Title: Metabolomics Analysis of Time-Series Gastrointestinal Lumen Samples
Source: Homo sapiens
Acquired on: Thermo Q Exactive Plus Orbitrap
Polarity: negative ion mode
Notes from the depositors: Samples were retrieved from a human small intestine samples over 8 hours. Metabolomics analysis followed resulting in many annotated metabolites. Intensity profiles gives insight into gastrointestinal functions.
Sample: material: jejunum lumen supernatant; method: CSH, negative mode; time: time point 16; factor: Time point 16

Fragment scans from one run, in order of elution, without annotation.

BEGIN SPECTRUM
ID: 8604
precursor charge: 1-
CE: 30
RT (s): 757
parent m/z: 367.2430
Product m/z	relative abundance %
190.8200	48.0
202.9852	100.0
203.0381	67.1
217.0019	60.0
268.9973	44.8
END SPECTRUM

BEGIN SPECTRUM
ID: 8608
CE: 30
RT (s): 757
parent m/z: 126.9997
Product m/z	relative abundance %
80.9970	87.5
89.5594	89.5
120.6033	100.0
END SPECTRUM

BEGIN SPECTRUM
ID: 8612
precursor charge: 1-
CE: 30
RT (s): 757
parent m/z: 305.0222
Product m/z	relative abundance %
141.0154	100.0
END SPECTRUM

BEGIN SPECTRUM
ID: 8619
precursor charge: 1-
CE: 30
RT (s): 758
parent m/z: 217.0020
Product m/z	relative abundance %
115.9191	18.8
116.9382	14.6
156.9417	6.6
174.9911	100.0
217.0019	79.3
END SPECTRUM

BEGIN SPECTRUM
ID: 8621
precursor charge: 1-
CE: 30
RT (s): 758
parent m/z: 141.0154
Product m/z	relative abundance %
70.8859	83.1
70.9696	77.8
88.1139	100.0
91.9826	79.2
99.1190	75.3
99.9776	72.3
104.0977	72.5
108.8427	77.5
126.1665	76.9
130.1234	91.5
END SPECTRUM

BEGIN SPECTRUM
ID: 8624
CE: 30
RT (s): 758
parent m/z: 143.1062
Product m/z	relative abundance %
72.5389	5.2
87.1845	4.9
87.5488	4.5
108.6549	5.4
116.1563	5.0
143.1062	100.0
END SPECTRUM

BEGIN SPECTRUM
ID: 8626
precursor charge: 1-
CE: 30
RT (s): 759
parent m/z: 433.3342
Product m/z	relative abundance %
91.0529	14.8
118.9680	31.1
244.9753	18.4
245.1199	17.6
318.9314	17.9
331.2670	100.0
373.3128	86.2
END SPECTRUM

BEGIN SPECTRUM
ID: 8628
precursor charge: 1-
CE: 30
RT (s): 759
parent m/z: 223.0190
Product m/z	relative abundance %
141.0154	100.0
END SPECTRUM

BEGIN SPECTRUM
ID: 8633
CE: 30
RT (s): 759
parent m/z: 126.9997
Product m/z	relative abundance %
81.9611	82.5
91.2417	100.0
110.3136	84.7
END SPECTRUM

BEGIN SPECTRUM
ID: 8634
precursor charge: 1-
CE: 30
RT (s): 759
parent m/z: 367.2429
Product m/z	relative abundance %
87.9337	20.2
202.9868	100.0
203.0441	28.2
349.9519	23.1
END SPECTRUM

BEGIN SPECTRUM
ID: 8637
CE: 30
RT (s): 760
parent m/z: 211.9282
Product m/z	relative abundance %
92.0490	33.6
134.0266	5.5
136.0423	26.1
141.0000	34.4
146.0960	52.2
148.1117	100.0
156.0111	20.3
197.9805	6.9
END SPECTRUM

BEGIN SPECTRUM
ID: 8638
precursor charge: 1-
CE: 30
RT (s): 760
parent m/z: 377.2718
Product m/z	relative abundance %
197.8864	100.0
235.9730	19.6
337.2892	17.9
352.4104	17.1
END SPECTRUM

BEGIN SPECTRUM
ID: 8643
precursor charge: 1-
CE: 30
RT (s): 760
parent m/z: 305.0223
Product m/z	relative abundance %
141.0154	100.0
END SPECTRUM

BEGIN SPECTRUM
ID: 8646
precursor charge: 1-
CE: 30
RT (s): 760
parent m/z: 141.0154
Product m/z	relative abundance %
72.3673	100.0
77.7284	86.3
118.6189	94.9
END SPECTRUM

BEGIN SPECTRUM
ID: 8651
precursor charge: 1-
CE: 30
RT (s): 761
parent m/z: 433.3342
Product m/z	relative abundance %
81.8832	43.4
104.9523	72.6
118.9683	75.8
172.8662	49.7
244.9741	73.8
331.2663	100.0
351.1061	53.3
353.3064	52.7
373.3140	85.4
END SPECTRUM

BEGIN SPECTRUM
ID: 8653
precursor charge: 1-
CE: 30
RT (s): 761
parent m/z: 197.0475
Product m/z	relative abundance %
94.9789	18.8
115.0382	57.3
115.0750	100.0
129.0539	16.8
139.0052	13.3
152.0173	11.6
154.9456	56.9
171.1142	12.4
END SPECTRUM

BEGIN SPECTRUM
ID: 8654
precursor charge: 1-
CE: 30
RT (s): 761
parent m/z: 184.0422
Product m/z	relative abundance %
75.9605	1.0
76.9685	6.4
94.9790	4.3
164.0155	0.9
166.0316	10.5
182.0265	2.4
184.0422	100.0
END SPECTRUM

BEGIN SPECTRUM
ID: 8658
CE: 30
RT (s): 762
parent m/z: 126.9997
Product m/z	relative abundance %
71.5452	89.1
90.0507	100.0
96.7851	84.2
END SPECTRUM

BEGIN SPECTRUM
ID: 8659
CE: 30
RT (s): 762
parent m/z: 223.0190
Product m/z	relative abundance %
141.0154	100.0
END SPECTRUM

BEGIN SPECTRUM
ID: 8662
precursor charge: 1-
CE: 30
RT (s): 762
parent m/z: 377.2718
Product m/z	relative abundance %
197.8869	100.0
235.9728	38.2
304.2134	23.1
314.2629	16.7
331.9567	20.3
345.3858	17.0
END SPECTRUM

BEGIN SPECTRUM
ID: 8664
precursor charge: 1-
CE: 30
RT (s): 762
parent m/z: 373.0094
Product m/z	relative abundance %
126.9997	100.0
141.0154	76.5
209.0030	4.8
END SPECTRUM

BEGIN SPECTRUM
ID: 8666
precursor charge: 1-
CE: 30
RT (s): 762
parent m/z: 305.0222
Product m/z	relative abundance %
141.0154	100.0
END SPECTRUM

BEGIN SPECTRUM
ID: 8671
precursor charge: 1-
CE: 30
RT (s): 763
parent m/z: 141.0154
Product m/z	relative abundance %
74.7866	100.0
END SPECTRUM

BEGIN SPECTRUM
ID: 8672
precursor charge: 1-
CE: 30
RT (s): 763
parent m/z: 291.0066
Product m/z	relative abundance %
126.9997	100.0
141.0154	48.8
END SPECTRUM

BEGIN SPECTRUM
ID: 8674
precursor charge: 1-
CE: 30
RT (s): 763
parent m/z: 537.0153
Product m/z	relative abundance %
126.9997	74.5
141.0154	100.0
209.0035	11.4
223.0196	8.5
291.0070	12.2
305.0238	7.1
END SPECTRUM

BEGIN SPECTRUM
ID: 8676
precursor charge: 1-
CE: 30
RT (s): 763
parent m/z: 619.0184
Product m/z	relative abundance %
126.9997	62.9
141.0154	100.0
209.0035	10.7
223.0189	10.4
291.0068	13.9
305.0217	11.2
END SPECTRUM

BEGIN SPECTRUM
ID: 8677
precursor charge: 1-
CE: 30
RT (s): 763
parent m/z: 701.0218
Product m/z	relative abundance %
126.9997	55.7
141.0154	100.0
197.8332	7.4
209.0034	15.1
223.0190	13.4
291.0069	21.4
305.0222	21.9
373.0092	12.3
387.0248	5.4
END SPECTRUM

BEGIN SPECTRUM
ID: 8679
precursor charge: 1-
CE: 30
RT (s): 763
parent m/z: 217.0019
Product m/z	relative abundance %
174.9910	100.0
217.0019	76.4
END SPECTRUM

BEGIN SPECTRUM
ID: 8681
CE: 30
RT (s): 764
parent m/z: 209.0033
Product m/z	relative abundance %
76.9686	5.8
126.9998	100.0
141.0154	20.8
166.9821	7.2
191.0554	8.2
END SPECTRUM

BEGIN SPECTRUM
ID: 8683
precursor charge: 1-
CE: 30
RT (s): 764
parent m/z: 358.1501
Product m/z	relative abundance %
166.0314	11.6
184.0421	100.0
198.9858	6.4
298.1288	59.3
END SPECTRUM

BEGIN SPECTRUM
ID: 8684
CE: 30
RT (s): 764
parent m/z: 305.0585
Product m/z	relative abundance %
141.0154	100.0
END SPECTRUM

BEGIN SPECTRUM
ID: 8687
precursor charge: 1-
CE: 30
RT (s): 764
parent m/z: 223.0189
Product m/z	relative abundance %
141.0154	100.0
END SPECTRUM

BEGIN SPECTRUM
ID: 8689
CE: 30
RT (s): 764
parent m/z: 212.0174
Product m/z	relative abundance %
92.0490	28.3
134.0266	5.8
136.0423	23.2
141.0000	32.3
146.0961	44.7
148.1117	100.0
156.0112	20.1
END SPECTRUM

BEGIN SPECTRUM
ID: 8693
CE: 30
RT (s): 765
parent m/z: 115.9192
Product m/z	relative abundance %
76.9247	1.9
89.0127	2.5
99.9243	23.6
115.9192	100.0
END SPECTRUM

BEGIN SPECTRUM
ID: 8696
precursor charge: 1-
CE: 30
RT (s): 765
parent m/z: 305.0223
Product m/z	relative abundance %
141.0154	100.0
141.0522	4.9
END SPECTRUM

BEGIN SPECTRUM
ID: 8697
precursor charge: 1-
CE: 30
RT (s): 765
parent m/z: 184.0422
Product m/z	relative abundance %
76.9685	5.3
94.9788	2.3
166.0311	11.6
182.0261	1.9
184.0422	100.0
END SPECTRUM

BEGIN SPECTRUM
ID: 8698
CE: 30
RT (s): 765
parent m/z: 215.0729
Product m/z	relative abundance %
92.0487	1.5
93.0521	1.5
142.9960	1.3
143.9985	1.3
147.0999	6.8
149.1151	11.8
154.9459	18.8
172.9565	2.8
215.0727	100.0
END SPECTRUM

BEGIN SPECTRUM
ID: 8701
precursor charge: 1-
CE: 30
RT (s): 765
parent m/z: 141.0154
Product m/z	relative abundance %
73.4628	93.9
82.6330	100.0
END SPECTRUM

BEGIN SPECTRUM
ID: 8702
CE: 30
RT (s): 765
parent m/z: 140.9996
Product m/z	relative abundance %
98.4592	100.0
END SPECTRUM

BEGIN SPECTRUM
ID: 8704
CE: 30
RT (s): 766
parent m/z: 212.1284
Product m/z	relative abundance %
92.0490	27.1
134.0266	5.0
136.0422	23.2
140.9998	35.6
146.0959	45.8
148.1117	100.0
156.0112	20.5
END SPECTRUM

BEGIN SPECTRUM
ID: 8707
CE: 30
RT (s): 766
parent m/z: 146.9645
Product m/z	relative abundance %
78.1489	100.0
111.4381	84.0
END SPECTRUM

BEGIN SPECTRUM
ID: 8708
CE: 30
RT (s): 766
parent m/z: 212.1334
Product m/z	relative abundance %
92.0490	29.8
134.0262	4.3
136.0421	21.7
141.0001	32.6
146.0959	39.6
148.1116	100.0
156.0108	21.2
END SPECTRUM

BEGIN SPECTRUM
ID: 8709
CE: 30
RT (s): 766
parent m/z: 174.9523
Product m/z	relative abundance %
154.9459	100.0
156.9418	40.8
172.9566	14.8
174.9521	18.8
END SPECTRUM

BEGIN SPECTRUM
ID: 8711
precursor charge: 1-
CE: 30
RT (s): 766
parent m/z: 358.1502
Product m/z	relative abundance %
107.0226	5.5
157.9855	5.2
166.0311	11.6
184.0424	100.0
298.1297	59.9
313.8972	5.7
END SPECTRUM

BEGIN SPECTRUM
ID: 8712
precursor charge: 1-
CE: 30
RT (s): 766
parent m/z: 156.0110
Product m/z	relative abundance %
79.9794	3.7
92.0490	44.0
113.9251	1.9
156.0110	100.0
END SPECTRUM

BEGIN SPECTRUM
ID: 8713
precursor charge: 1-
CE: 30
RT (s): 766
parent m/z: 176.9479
Product m/z	relative abundance %
156.9416	100.0
158.9371	8.0
176.9479	17.3
END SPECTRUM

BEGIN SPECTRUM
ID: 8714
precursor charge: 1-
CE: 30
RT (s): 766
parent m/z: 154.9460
Product m/z	relative abundance %
72.9916	29.9
73.0279	2.9
134.9742	16.2
154.9457	100.0
END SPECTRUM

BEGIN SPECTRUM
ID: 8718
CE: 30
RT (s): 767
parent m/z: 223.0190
Product m/z	relative abundance %
99.0048	5.7
141.0154	100.0
141.0518	4.4
END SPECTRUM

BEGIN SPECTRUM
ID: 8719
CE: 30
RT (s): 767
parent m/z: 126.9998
Product m/z	relative abundance %
76.9151	100.0
77.7983	95.3
END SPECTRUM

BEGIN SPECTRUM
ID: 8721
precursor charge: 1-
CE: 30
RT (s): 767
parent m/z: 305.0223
Product m/z	relative abundance %
141.0154	100.0
141.0523	6.6
END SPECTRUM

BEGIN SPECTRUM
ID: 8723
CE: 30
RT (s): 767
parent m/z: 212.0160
Product m/z	relative abundance %
92.0490	30.5
134.0269	6.1
136.0421	23.5
141.0000	32.1
146.0959	48.4
148.1117	100.0
156.0109	24.6
END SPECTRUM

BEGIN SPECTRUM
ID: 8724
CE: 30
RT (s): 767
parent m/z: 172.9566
Product m/z	relative abundance %
154.9459	100.0
172.9566	22.3
END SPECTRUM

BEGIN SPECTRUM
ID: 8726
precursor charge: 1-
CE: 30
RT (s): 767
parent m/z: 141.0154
Product m/z	relative abundance %
71.0333	86.8
74.0694	100.0
85.0849	85.3
86.9201	69.3
89.9658	85.1
90.9204	77.3
94.0782	90.0
108.8627	82.0
112.9557	85.9
118.1497	83.3
127.1310	76.3
131.0179	86.9
133.9876	80.9
134.8812	83.1
136.8791	81.2
END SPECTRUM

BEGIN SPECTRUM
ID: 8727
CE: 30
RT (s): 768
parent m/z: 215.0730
Product m/z	relative abundance %
93.0521	2.7
142.9948	0.8
147.0993	6.2
149.1151	10.6
154.9460	20.3
172.9556	1.5
176.9467	1.0
178.9429	3.4
196.9918	0.9
199.9651	1.2
215.0728	100.0
END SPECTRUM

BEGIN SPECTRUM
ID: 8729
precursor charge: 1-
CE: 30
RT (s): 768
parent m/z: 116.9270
Product m/z	relative abundance %
97.7213	1.7
99.9243	32.3
116.9258	100.0
END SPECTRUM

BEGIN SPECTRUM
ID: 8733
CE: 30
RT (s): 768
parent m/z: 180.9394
Product m/z	relative abundance %
98.9703	10.0
99.0048	4.3
160.9330	100.0
180.9393	42.3
END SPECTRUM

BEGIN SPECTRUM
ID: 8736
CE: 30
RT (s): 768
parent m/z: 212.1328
Product m/z	relative abundance %
92.0490	32.8
134.0267	5.8
136.0422	21.1
141.0001	33.0
146.0960	47.0
148.1117	100.0
156.0111	22.0
END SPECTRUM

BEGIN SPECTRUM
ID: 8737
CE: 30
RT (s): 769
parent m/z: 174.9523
Product m/z	relative abundance %
154.9459	100.0
156.9417	36.4
172.9566	11.6
174.9522	17.2
END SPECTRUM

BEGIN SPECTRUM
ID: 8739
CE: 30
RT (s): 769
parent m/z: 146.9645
Product m/z	relative abundance %
142.3112	100.0
END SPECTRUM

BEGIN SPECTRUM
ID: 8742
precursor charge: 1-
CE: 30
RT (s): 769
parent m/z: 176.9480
Product m/z	relative abundance %
156.9415	100.0
158.9371	7.1
176.9478	18.8
END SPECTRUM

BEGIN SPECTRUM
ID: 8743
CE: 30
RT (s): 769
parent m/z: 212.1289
Product m/z	relative abundance %
92.0490	33.4
134.0266	5.6
136.0422	24.0
141.0001	36.5
146.0961	54.3
148.1117	100.0
156.0111	25.0
END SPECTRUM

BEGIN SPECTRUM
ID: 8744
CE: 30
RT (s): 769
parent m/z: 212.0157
Product m/z	relative abundance %
92.0491	32.0
134.0266	5.7
136.0421	22.9
140.9999	32.1
146.0960	51.4
148.1117	100.0
156.0111	23.8
END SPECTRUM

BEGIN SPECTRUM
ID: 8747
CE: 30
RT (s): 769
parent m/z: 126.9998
Product m/z	relative abundance %
117.5209	100.0
END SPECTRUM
